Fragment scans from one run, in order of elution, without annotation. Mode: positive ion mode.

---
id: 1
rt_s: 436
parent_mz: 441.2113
mz: [137.057, 80.949, 237.109, 251.129, 123.081, 235.131, 181.087, 193.083]
intensity: [999, 889, 699, 589, 560, 549, 445, 439]

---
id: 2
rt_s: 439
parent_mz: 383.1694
mz: [111.039, 381.330, 80.949, 123.040, 153.054]
intensity: [999, 770, 544, 468, 396]

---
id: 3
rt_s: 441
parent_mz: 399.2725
mz: [399.274, 164.920, 237.111, 82.945, 209.077, 109.101, 207.096]
intensity: [999, 110, 104, 64, 50, 48, 47]

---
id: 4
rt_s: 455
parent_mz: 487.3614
mz: [487.362, 375.174, 319.110, 263.047, 376.177, 431.235, 123.042, 320.114, 80.949, 264.053, 432.236, 138.908, 158.962, 271.126, 115.076, 181.084, 377.182, 105.073, 375.124, 216.923]
intensity: [999, 223, 130, 75, 51, 27, 19, 18, 15, 15, 11, 9, 9, 9, 8, 8, 8, 8, 8, 7]

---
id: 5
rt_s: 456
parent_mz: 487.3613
mz: [487.361, 375.172, 319.110, 263.047, 376.177, 264.052, 320.110, 431.233, 80.949, 211.094, 237.107, 82.950, 219.051, 335.188]
intensity: [999, 355, 148, 121, 102, 32, 32, 27, 24, 18, 18, 17, 17, 17]

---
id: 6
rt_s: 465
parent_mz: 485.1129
mz: [485.111, 123.043, 223.097, 197.078, 137.057, 195.099, 483.256, 80.948, 191.031, 205.121]
intensity: [999, 67, 67, 58, 56, 54, 50, 43, 42, 42]

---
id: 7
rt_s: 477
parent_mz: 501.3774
mz: [501.376, 123.041, 137.060, 137.094, 197.080, 223.099, 271.117, 139.076, 209.080, 293.142, 80.949, 251.124, 267.121, 369.202, 97.064]
intensity: [999, 42, 25, 24, 23, 23, 21, 21, 20, 20, 19, 19, 19, 19, 19]

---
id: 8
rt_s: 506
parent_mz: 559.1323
mz: [559.132, 216.922, 197.080, 357.072, 209.082, 80.951, 181.085, 196.866, 90.977, 267.118, 269.143, 211.094, 128.954, 256.831, 179.068, 223.097, 557.348, 123.042, 177.094, 257.075, 293.137, 139.077]
intensity: [999, 29, 20, 18, 16, 16, 14, 14, 12, 12, 12, 11, 11, 11, 11, 11, 11, 11, 10, 10, 10, 10]

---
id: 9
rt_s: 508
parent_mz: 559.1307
mz: [559.129, 251.127, 295.155, 226.953, 197.079, 123.041, 237.111, 403.316, 179.071, 137.057, 211.092, 271.115, 256.818, 223.092, 221.118, 309.159, 557.338]
intensity: [999, 124, 98, 90, 82, 76, 69, 66, 64, 61, 61, 61, 57, 52, 51, 50, 50]

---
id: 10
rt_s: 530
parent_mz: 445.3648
mz: [445.368, 443.343, 237.111, 389.308, 123.043, 209.074, 139.076, 165.052, 164.081, 137.096, 179.070]
intensity: [999, 98, 91, 86, 76, 75, 73, 72, 55, 52, 49]

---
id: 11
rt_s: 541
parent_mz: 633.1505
mz: [633.149, 123.043, 357.068, 631.489, 195.099, 181.084, 193.083, 356.068, 211.094, 197.082, 301.059, 109.102, 237.108, 355.068, 630.490, 223.062, 137.058, 349.177, 158.967, 123.083, 163.078, 631.446]
intensity: [999, 26, 20, 15, 14, 13, 12, 12, 11, 11, 11, 11, 10, 9, 9, 9, 9, 9, 8, 8, 8, 8]

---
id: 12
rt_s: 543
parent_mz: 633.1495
mz: [633.148, 293.138, 123.041, 193.084, 137.059, 226.952, 158.962, 631.482, 209.079, 237.111, 309.166, 271.122, 275.161, 309.135, 203.110, 308.151, 163.077, 447.372, 138.067, 358.762, 307.150, 573.439]
intensity: [999, 89, 81, 75, 72, 61, 58, 56, 51, 43, 41, 40, 38, 38, 36, 35, 34, 33, 32, 32, 31, 31]

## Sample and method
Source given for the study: fish gut microbiome
Acquired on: maXis
This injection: material: gut microbiome culture with seaweed; method: maXis LC-MS/MS
Study: Seaweed Digestion Cultures
MassIVE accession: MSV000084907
